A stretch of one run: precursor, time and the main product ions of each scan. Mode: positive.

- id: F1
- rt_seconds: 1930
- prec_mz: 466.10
464.105=999

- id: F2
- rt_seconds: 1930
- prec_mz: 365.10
363.211=999

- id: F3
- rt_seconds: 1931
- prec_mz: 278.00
276.190=999

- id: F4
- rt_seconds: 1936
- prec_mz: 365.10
363.070=999

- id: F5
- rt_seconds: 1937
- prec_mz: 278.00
276.173=999

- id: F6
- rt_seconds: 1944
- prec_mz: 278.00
276.155=999

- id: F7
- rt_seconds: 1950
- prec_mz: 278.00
276.130=999

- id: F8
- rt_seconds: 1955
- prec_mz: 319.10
317.246=999

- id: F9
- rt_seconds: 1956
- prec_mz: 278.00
276.194=999

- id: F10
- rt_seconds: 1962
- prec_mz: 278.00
276.255=999

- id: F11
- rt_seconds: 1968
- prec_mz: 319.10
317.220=460,
319.099=999

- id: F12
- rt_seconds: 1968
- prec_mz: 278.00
276.190=999

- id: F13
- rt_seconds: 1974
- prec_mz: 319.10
317.083=999

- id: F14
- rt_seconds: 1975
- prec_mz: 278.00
276.181=999

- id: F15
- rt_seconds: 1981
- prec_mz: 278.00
276.185=999

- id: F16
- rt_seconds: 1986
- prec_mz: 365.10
363.224=999,
363.447=85

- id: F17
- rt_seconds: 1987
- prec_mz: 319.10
318.957=999

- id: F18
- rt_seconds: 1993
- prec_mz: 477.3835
152.071=152,
179.031=331,
182.971=410,
185.070=225,
195.114=262,
197.019=692,
211.025=291,
252.999=246,
255.044=999,
255.966=187,
269.125=302,
271.032=826,
285.111=241,
313.110=183,
319.008=165,
327.061=217,
329.150=659,
333.216=210,
343.186=150,
345.117=252,
347.279=180,
352.320=188,
357.079=219,
389.088=198,
401.170=209,
403.147=631,
404.155=275,
419.211=303,
425.230=252,
431.270=185,
441.143=591,
443.155=163,
458.443=147,
459.203=679,
460.181=192,
475.358=155

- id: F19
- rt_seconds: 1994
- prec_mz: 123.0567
119.946=999

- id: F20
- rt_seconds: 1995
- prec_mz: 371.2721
137.055=217,
179.195=458,
180.069=324,
193.086=632,
194.945=483,
197.031=999,
199.051=215,
202.945=312,
208.967=580,
211.067=189,
222.979=913,
224.947=672,
236.070=170,
237.070=230,
240.194=270,
251.174=277,
252.070=194,
253.195=394,
255.162=344,
265.018=933,
279.190=669,
281.022=231,
282.945=410,
284.070=554,
310.103=449,
311.146=454,
311.674=240,
317.194=414,
325.945=242,
335.137=225,
339.131=313,
352.275=507,
353.265=519,
354.196=465,
355.312=370,
362.196=401

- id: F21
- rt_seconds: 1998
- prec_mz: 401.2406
145.071=310,
165.063=129,
180.070=172,
181.072=243,
183.945=177,
190.071=224,
193.145=177,
195.099=274,
197.110=999,
210.155=118,
211.038=323,
223.822=132,
228.071=165,
235.070=236,
239.071=172,
250.938=170,
253.027=614,
255.070=196,
269.012=422,
270.336=161,
271.003=518,
271.947=187,
276.196=149,
302.070=121,
313.070=119,
321.195=135,
323.979=153,
326.163=284,
327.173=643,
347.070=149,
364.320=216,
365.166=270,
382.201=149,
383.078=625,
383.424=121,
386.322=215

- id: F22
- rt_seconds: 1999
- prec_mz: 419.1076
143.070=146,
179.037=137,
180.844=104,
195.029=255,
197.022=958,
208.820=102,
211.065=316,
213.108=338,
226.990=393,
240.945=106,
243.196=158,
252.925=295,
264.975=143,
271.089=999,
279.071=103,
287.223=249,
295.072=130,
296.946=171,
313.104=162,
327.323=116,
329.010=113,
337.186=179,
338.194=120,
341.118=257,
344.154=199,
345.110=870,
355.145=296,
361.278=109,
365.200=223,
367.159=226,
373.322=151,
382.295=186,
383.201=828,
387.070=103,
390.134=238,
401.141=378

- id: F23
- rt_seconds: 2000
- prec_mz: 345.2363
122.995=178,
126.063=150,
135.102=190,
143.070=196,
159.194=82,
161.070=142,
165.163=97,
172.070=64,
179.072=106,
182.910=74,
187.195=71,
191.112=117,
192.071=79,
194.984=209,
196.944=284,
202.070=131,
211.072=72,
212.925=143,
225.009=130,
245.070=86,
258.081=115,
269.021=201,
271.051=999,
272.186=81,
272.943=95,
279.947=81,
286.983=199,
288.196=81,
296.194=84,
303.321=74,
309.312=94,
310.199=71,
327.150=367,
329.089=200

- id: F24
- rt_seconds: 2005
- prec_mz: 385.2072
152.946=132,
161.196=131,
163.068=181,
177.069=164,
179.124=389,
180.933=438,
181.990=242,
192.946=210,
195.006=487,
196.997=357,
208.853=249,
209.973=154,
224.071=254,
225.001=502,
231.195=256,
237.071=221,
239.139=227,
252.071=351,
253.138=260,
255.072=515,
269.196=272,
270.320=180,
281.196=243,
282.071=188,
287.197=170,
289.070=145,
296.281=224,
297.073=467,
298.195=176,
311.072=468,
327.174=184,
337.189=372,
353.070=146,
366.081=212,
367.080=999,
376.196=194

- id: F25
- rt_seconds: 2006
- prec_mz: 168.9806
81.894=349,
126.069=126,
141.089=999,
150.180=637,
151.002=705,
152.196=116

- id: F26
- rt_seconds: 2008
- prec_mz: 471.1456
157.157=150,
174.985=123,
179.113=240,
193.068=176,
194.974=176,
201.126=119,
209.064=530,
210.994=308,
214.070=154,
219.071=155,
225.000=219,
235.053=245,
237.027=168,
252.937=148,
255.161=130,
265.013=255,
267.070=152,
279.042=218,
283.030=317,
307.068=233,
311.136=202,
327.199=135,
337.073=133,
341.174=426,
342.197=121,
397.190=440,
410.118=228,
411.072=142,
413.174=247,
417.127=257,
423.976=213,
434.242=172,
435.263=381,
437.303=121,
452.197=999,
453.306=817

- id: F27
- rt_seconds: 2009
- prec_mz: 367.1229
219.195=364,
228.946=92,
331.070=324,
348.387=738,
349.100=999

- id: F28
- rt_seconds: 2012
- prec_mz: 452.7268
147.195=211,
155.069=187,
156.943=85,
171.070=658,
180.946=177,
192.946=573,
226.945=262,
263.042=45,
291.193=236,
293.074=712,
365.070=999,
381.342=361,
392.320=541,
392.738=52,
399.320=189,
403.321=390,
415.197=856,
434.256=940,
434.668=92

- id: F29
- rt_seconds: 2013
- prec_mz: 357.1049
221.196=279,
256.948=192,
279.946=999,
280.344=100,
339.197=472

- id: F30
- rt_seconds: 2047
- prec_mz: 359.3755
149.070=78,
155.122=64,
165.069=75,
251.138=121,
253.071=119,
271.161=111,
293.195=65,
296.313=165,
311.286=354,
313.384=108,
315.197=77,
323.195=94,
325.268=133,
331.327=999,
331.682=175,
332.339=216,
340.200=118,
341.143=242,
343.177=110,
349.196=104

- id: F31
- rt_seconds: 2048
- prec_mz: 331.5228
167.072=999

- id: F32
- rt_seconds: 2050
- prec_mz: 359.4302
139.071=160,
171.070=168,
195.245=203,
206.195=147,
209.069=127,
231.037=230,
243.070=143,
251.199=221,
253.195=137,
260.945=143,
271.071=243,
295.233=371,
317.189=190,
323.204=999,
329.226=681,
330.715=254,
331.302=959,
331.711=186,
332.272=903,
332.780=383,
333.200=210,
341.168=666,
342.200=617

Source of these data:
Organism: Heteropterys umbellata
Instrument: Amazon SL (Bruker Daltonics amaZon series)
This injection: extract: 80% ethanol; material: stem bark; method: LC-MS/MS MRM positive mode, ion trap
Project: Quantification and validation (MRM) of analysis - compounds isolated from Heteropterys umbellata (Malpighiaceae)
Keywords: Malpighiaceae, Plants, Heteropterys umbellata, Quantification, MRM
